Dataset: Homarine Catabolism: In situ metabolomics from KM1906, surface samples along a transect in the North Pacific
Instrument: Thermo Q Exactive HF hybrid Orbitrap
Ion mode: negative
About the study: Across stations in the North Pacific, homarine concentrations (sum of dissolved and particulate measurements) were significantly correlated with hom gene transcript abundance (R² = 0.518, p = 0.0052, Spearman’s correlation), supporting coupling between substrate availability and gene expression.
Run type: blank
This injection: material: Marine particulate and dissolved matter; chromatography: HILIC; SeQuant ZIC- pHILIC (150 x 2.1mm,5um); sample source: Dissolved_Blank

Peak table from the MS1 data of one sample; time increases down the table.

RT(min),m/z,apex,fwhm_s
0.81,115.003,6.1e4,5
0.81,238.128,6.0e4,6
0.81,61.970,6.0e4,8
0.83,170.027,6.3e4,11
0.83,124.056,5.0e4,15
0.84,170.996,4.4e4,6
0.86,206.047,1.0e5,17
0.86,129.055,8.1e4,28
0.88,227.140,8.1e4,7
0.91,61.001,2.5e5,13
0.91,298.914,6.0e4,9
0.94,118.917,6.7e4,7
0.96,166.957,7.6e4,28
0.96,77.969,6.7e4,6
0.97,105.045,8.2e4,13
0.97,134.972,4.4e4,12
0.99,227.137,8.7e4,8
1.00,145.051,7.7e4,8
1.04,111.019,8.8e4,39
1.04,146.024,5.4e4,13
1.07,88.003,5.2e4,9
1.10,212.131,1.5e5,12
1.10,227.133,1.1e5,17
1.10,93.018,1.1e5,18
1.10,95.975,1.0e5,69
1.10,143.071,6.7e4,12
1.10,71.013,6.1e4,10
1.11,91.021,2.8e5,14
1.11,157.012,9.3e4,33
1.11,61.036,8.7e4,10
1.11,124.035,5.1e4,9
1.13,194.940,2.3e5,99
1.15,96.008,4.8e4,7
1.16,215.083,7.0e4,32
1.18,212.132,2.0e5,8
1.18,174.954,9.5e4,46
1.18,120.056,7.4e4,13
1.18,81.045,7.4e4,6
1.18,78.966,5.7e4,14
1.19,170.028,7.9e4,13
1.19,117.928,7.5e4,6
1.19,88.003,7.1e4,13
1.21,212.235,3.4e5,11
1.21,228.051,6.9e4,8
1.21,61.037,5.6e4,9
1.21,105.045,5.5e4,8
1.25,112.998,9.7e4,30
1.25,310.903,9.6e4,42
1.25,170.996,4.4e4,8
1.27,235.954,1.7e5,59
1.27,473.283,1.6e5,18
1.29,212.241,2.3e5,17
1.29,77.968,7.9e4,11
1.30,68.013,1.3e5,8
1.30,215.082,7.0e4,8
1.30,151.039,6.9e4,16
1.33,166.957,6.1e4,13
1.38,122.071,8.3e4,38
1.40,61.036,6.7e4,7
1.41,91.029,3.4e5,4
1.41,145.051,2.3e5,5
1.41,105.045,2.1e5,5
1.41,121.051,1.9e5,6
1.41,134.035,1.3e5,7
1.41,148.051,8.3e4,9
1.41,95.024,6.4e4,9
1.43,239.060,7.7e4,7
1.43,283.630,7.2e4,9
1.44,165.040,1.8e5,7
1.44,227.129,8.8e4,5
1.44,258.922,8.7e4,10
1.44,146.024,4.4e4,6
1.44,123.992,3.6e4,5
1.46,173.957,1.5e5,54
1.47,227.202,9.2e4,11
1.50,249.970,6.1e4,15
1.52,117.928,6.5e4,11
1.53,168.989,1.5e5,5
1.55,120.056,3.4e5,7
1.55,82.029,3.3e5,4
1.55,105.045,2.8e5,4
1.55,123.056,2.0e5,3
1.57,135.970,1.3e5,21
1.58,255.026,1.8e5,4
1.60,232.925,2.3e5,29
1.60,284.268,1.5e5,6
1.60,293.176,1.4e5,10
1.61,124.039,1.4e5,11
1.63,135.035,2.5e5,9
1.63,84.008,2.3e5,183
1.63,146.097,2.3e5,12
1.64,235.122,3.0e5,16
1.64,211.787,2.0e5,12
1.66,198.059,3.4e5,7
1.67,227.120,3.2e5,9
1.67,61.115,2.3e5,16
1.67,63.961,2.0e5,13
1.67,283.638,1.8e5,20
1.69,308.027,2.5e5,9
1.69,91.980,1.1e5,6
1.71,86.024,1.6e5,9
1.71,283.631,9.8e4,4
1.72,96.959,1.4e5,13
1.74,171.139,1.7e5,10
1.74,80.011,1.3e5,26
1.75,221.155,8.1e4,20
1.77,221.082,1.6e5,6
1.77,227.122,1.2e5,6
1.78,61.001,3.0e5,22
1.78,135.970,1.1e5,11
1.78,183.004,1.0e5,4
1.78,99.044,8.6e4,7
1.78,206.163,7.7e4,12
1.78,166.957,5.4e4,6
1.80,191.107,6.9e4,4
1.81,177.092,1.1e5,14
1.81,145.123,9.3e4,6
1.83,213.023,2.4e5,6
1.83,238.051,1.8e5,14
1.83,157.086,1.1e5,11
1.83,173.118,9.4e4,9
1.84,235.954,1.4e5,27
1.84,169.123,1.4e5,12
1.84,107.049,1.1e5,11
1.84,179.034,6.8e4,6
1.84,141.091,5.8e4,6
1.86,68.013,1.5e5,12
1.86,136.051,1.3e5,5
1.86,134.035,1.1e5,7
1.87,215.002,2.7e5,6
1.87,170.028,2.7e5,8
1.87,241.018,2.1e5,5
1.87,132.056,1.8e5,6
1.87,145.051,1.7e5,7
1.87,123.055,1.3e5,15
1.87,120.056,1.3e5,7
1.87,63.961,6.4e4,6
1.89,61.970,7.7e4,9
1.90,165.019,2.6e5,6
1.90,210.076,1.2e5,16
1.90,284.268,9.6e4,43
1.90,166.050,7.5e4,16
1.90,249.970,7.1e4,10
1.90,336.899,6.9e4,17
1.90,61.027,6.3e4,12
1.92,111.044,8.5e4,10
1.92,143.071,8.1e4,15
1.92,206.046,7.4e4,22
1.93,185.118,2.2e5,10
1.93,119.024,7.3e4,9
1.93,300.171,5.9e4,9
1.95,118.029,1.8e5,6
1.95,202.051,9.8e4,12
1.95,155.107,6.7e4,11
1.96,117.091,3.1e5,8
1.96,149.076,2.7e5,4
1.96,91.029,2.4e5,9
1.96,163.014,2.3e5,6
1.96,152.035,1.9e5,6
1.96,214.051,1.1e5,9
1.96,296.143,9.6e4,11
1.96,109.941,9.2e4,28
1.96,120.045,8.7e4,5
1.96,81.045,8.0e4,11
1.96,283.630,7.6e4,11
1.96,107.043,6.9e4,10
1.96,175.039,4.8e4,6
1.98,159.102,1.1e5,8
1.98,227.116,7.8e4,6
1.98,241.026,7.2e4,8
1.98,114.019,6.2e4,5
1.99,201.113,1.3e5,6
1.99,224.072,5.4e4,6
2.01,148.070,3.1e5,6
2.01,240.031,1.2e5,13
2.01,88.039,1.1e5,28
2.01,227.202,8.3e4,20
2.01,220.077,7.5e4,14
2.01,61.036,7.2e4,12
2.01,228.932,7.0e4,15
2.01,190.050,5.2e4,9
2.02,228.030,1.1e5,5
2.02,134.024,9.4e4,9
2.02,112.985,8.9e4,5
2.02,145.086,8.8e4,7
2.02,95.975,7.8e4,21
2.02,211.040,7.8e4,4
2.02,215.083,6.2e4,9
2.02,227.002,6.2e4,5
2.02,148.040,5.9e4,7
2.02,166.957,5.4e4,11
2.04,180.030,1.4e5,9
2.04,82.029,9.8e4,11
2.04,112.039,7.6e4,5
2.04,169.098,6.0e4,10
2.06,173.118,1.0e5,6
2.06,236.072,9.2e4,8
2.07,205.014,1.8e5,10
2.07,184.991,8.9e4,5
2.07,61.037,7.3e4,14
